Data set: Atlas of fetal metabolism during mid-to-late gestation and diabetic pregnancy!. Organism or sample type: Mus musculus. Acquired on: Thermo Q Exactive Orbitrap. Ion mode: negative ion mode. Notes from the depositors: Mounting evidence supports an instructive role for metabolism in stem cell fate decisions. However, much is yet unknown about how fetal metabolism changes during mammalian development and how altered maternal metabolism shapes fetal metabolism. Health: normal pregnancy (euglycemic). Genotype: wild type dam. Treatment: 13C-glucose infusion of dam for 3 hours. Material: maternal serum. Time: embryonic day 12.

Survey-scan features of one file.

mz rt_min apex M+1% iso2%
368.0460 6.81 1.5e5 - -
132.9446 6.81 1.5e5 - -
285.0441 6.81 1.5e5 - -
189.0865 6.81 1.5e5 - -
181.0702 6.81 1.4e5 - -
211.9299 6.81 1.3e5 - -
96.9643 6.81 1.2e5 - -
232.9231 6.81 1.2e5 - -
311.9104 6.81 1.1e5 - -
258.9197 6.81 1.0e5 - -
364.0327 6.81 9.4e4 - -
196.8321 6.81 8.5e4 - -
236.0762 6.81 8.2e4 - -
225.0640 6.81 7.9e4 - -
174.9453 6.81 7.7e4 - -
80.9636 6.81 7.7e4 - -
212.9268 6.81 7.2e4 - -
276.9303 6.81 7.1e4 - -
349.9612 6.81 6.4e4 - -
365.0359 6.81 5.6e4 - -
347.9636 6.81 5.0e4 - -
363.0392 6.81 4.6e4 - -
406.9004 6.81 3.2e4 - -
251.0952 6.86 4.0e5 - -
286.0690 6.86 3.9e5 - -
316.0787 6.86 3.8e5 28 29
253.1021 6.86 3.2e5 26 -
256.1121 6.86 3.0e5 - -
252.0985 6.86 2.8e5 - -
158.0321 6.86 2.6e5 - -
252.9401 6.86 2.4e5 - -
245.0420 6.86 2.3e5 26 26
170.8316 6.86 2.2e5 - -
304.0146 6.86 2.0e5 - -
152.8819 6.86 2.0e5 - -
285.0602 6.86 2.0e5 - -
214.0474 6.86 1.9e5 - -
686.1123 6.86 1.8e5 41 71
318.0084 6.86 1.7e5 - -
162.0665 6.86 1.6e5 - -
292.0889 6.86 1.6e5 - -
306.0114 6.86 1.5e5 - -
287.0725 6.86 1.4e5 - -
247.0924 6.86 1.4e5 - -
289.0787 6.86 1.4e5 - -
361.0053 6.86 1.4e5 - -
198.9527 6.86 1.4e5 - -
322.0989 6.86 1.2e5 - -
273.1000 6.86 1.2e5 - -
362.9541 6.86 1.1e5 - -
172.8285 6.86 1.1e5 - -
288.0652 6.86 1.1e5 - -
140.0084 6.86 9.9e4 - -
258.0565 6.86 9.5e4 - -
254.9374 6.86 9.2e4 - -
70.9445 6.86 8.9e4 - -
188.0914 6.86 8.1e4 - -
289.0688 6.86 7.8e4 - -
132.0649 6.86 7.7e4 - -
96.9723 6.86 6.9e4 - -
233.0767 6.86 6.6e4 - -
120.0108 6.86 6.4e4 - -
154.8790 6.86 6.4e4 - -
361.9725 6.86 6.4e4 - -
154.8476 6.86 5.1e4 - -
303.0006 6.86 4.9e4 - -
275.0969 6.86 4.9e4 - -
242.1020 6.86 4.7e4 - -
216.0859 6.86 4.6e4 - -
168.8560 6.86 3.5e4 - -
257.0532 6.91 2.6e5 - -
214.9894 6.91 2.2e5 - -
218.9393 6.91 1.9e5 - -
157.0582 6.91 1.8e5 - -
351.0556 6.91 1.7e5 - -
150.8848 6.91 1.7e5 - -
157.0285 6.91 1.6e5 - -
176.0078 6.91 1.6e5 - -
72.9415 6.91 1.6e5 - -
282.0322 6.91 1.5e5 - -
326.0633 6.91 1.4e5 - -
168.8345 6.91 1.4e5 - -
157.0857 6.91 1.1e5 - -
110.8972 6.91 1.1e5 - -
72.0075 6.91 1.0e5 - -
209.0286 6.91 1.0e5 - -
98.9391 6.91 1.0e5 - -
186.0867 6.91 9.0e4 - -
310.9260 6.91 8.2e4 - -
259.0504 6.91 7.9e4 - -
98.9920 6.91 7.7e4 - -
100.9694 6.91 7.5e4 - -
289.0488 6.91 7.4e4 - -
308.9291 6.91 7.2e4 - -
210.8407 6.91 6.5e4 - -
313.0551 6.91 6.4e4 - -
98.9909 6.91 6.0e4 - -
363.9693 6.91 6.0e4 - -
189.0750 6.91 6.0e4 - -
181.0271 6.91 5.9e4 - -
322.0145 6.91 5.4e4 - -
208.8441 6.91 5.1e4 - -
417.1776 6.91 4.6e4 - -
212.8379 6.91 3.8e4 - -
299.0230 6.96 3.6e5 - -
96.9574 6.96 3.0e5 - -
133.0504 6.96 2.7e5 - -
221.0168 6.96 2.0e5 - -
275.0526 6.96 1.9e5 - -
196.0628 6.96 1.8e5 - -
263.9976 6.96 1.5e5 - -
147.0394 6.96 1.5e5 - -
220.9360 6.96 1.5e5 - -
134.8929 6.96 1.3e5 - -
161.0074 6.96 1.3e5 - -
108.9003 6.96 1.2e5 - -
96.9707 6.96 1.2e5 - -
325.0249 6.96 1.2e5 - -
98.9542 6.96 1.2e5 - -
306.0986 6.96 1.2e5 - -
225.0529 6.96 8.6e4 - -
298.0267 6.96 8.0e4 - -
176.0549 6.96 7.9e4 - -
159.0758 6.96 7.7e4 - -
277.0495 6.96 7.6e4 - -
154.9266 6.96 6.4e4 - -
255.0124 6.96 5.8e4 - -
195.0795 7.01 4.1e5 24 -
194.9779 7.01 3.2e5 - -
195.0401 7.01 2.8e5 - -
177.0389 7.01 1.7e5 - -
220.9651 7.01 1.5e5 - -
72.9915 7.01 1.1e5 - -
288.1189 7.01 9.0e4 - -
292.1026 7.01 5.3e4 - -
132.8661 7.01 5.2e4 - -
399.0927 7.06 3.7e5 - -
403.0520 7.06 2.7e5 - -
115.0019 7.06 1.8e5 - -
215.0110 7.06 1.5e5 - -
377.1192 7.06 1.4e5 - -
233.0291 7.06 7.2e4 - -
193.0702 7.06 4.9e4 - -
135.0434 7.06 4.8e4 - -
197.8064 7.11 4.5e5 - -
375.1127 7.11 4.1e5 - -
292.0710 7.11 3.9e5 - -
91.0294 7.11 3.4e5 - -
195.8093 7.11 2.8e5 - -
216.9918 7.11 2.1e5 - -
199.8035 7.11 2.1e5 - -
376.1159 7.11 2.0e5 - -
215.9988 7.11 1.8e5 - -
217.1150 7.11 1.8e5 - -
212.0191 7.11 1.5e5 - -
316.1134 7.11 1.5e5 - -
221.0136 7.11 1.5e5 - -
381.1324 7.11 1.4e5 - -
378.1226 7.11 1.3e5 - -
294.0678 7.11 1.2e5 - -
388.1231 7.11 1.1e5 - -
217.0018 7.11 1.1e5 - -
195.0869 7.11 7.8e4 - -
218.0049 7.11 6.5e4 - -
215.1127 7.17 4.6e5 - -
318.0942 7.17 4.3e5 - -
214.9449 7.17 3.5e5 - -
353.0874 7.17 3.2e5 30 -
229.0817 7.17 3.1e5 - -
293.0089 7.17 2.0e5 - -
214.9867 7.17 1.8e5 - -
215.0746 7.17 1.7e5 - -
242.0787 7.17 1.5e5 - -
194.9751 7.17 1.3e5 - -
221.1364 7.17 1.3e5 - -
277.0318 7.17 1.3e5 - -
318.0402 7.17 1.1e5 - -
352.0915 7.17 9.1e4 - -
403.0798 7.17 8.7e4 - -
215.0049 7.17 8.4e4 - -
295.0055 7.17 7.4e4 - -
217.1208 7.17 7.0e4 - -
218.0760 7.17 6.8e4 - -
170.0556 7.17 6.6e4 - -
221.0960 7.17 5.2e4 - -
216.0776 7.17 5.0e4 - -
356.0978 7.17 4.5e4 - -
218.1249 7.17 4.2e4 - -
181.9644 7.22 4.1e5 - -
282.0639 7.22 4.0e5 29 -
334.1240 7.22 3.4e5 34 -
215.0453 7.22 2.7e5 - -
171.0047 7.22 2.2e5 - -
282.0505 7.22 1.8e5 27 -
183.9615 7.22 1.4e5 - -
215.0483 7.22 1.2e5 - -
166.0372 7.22 1.1e5 - -
288.0840 7.22 1.1e5 - -
89.0317 7.22 9.7e4 - -
340.1437 7.22 9.0e4 - -
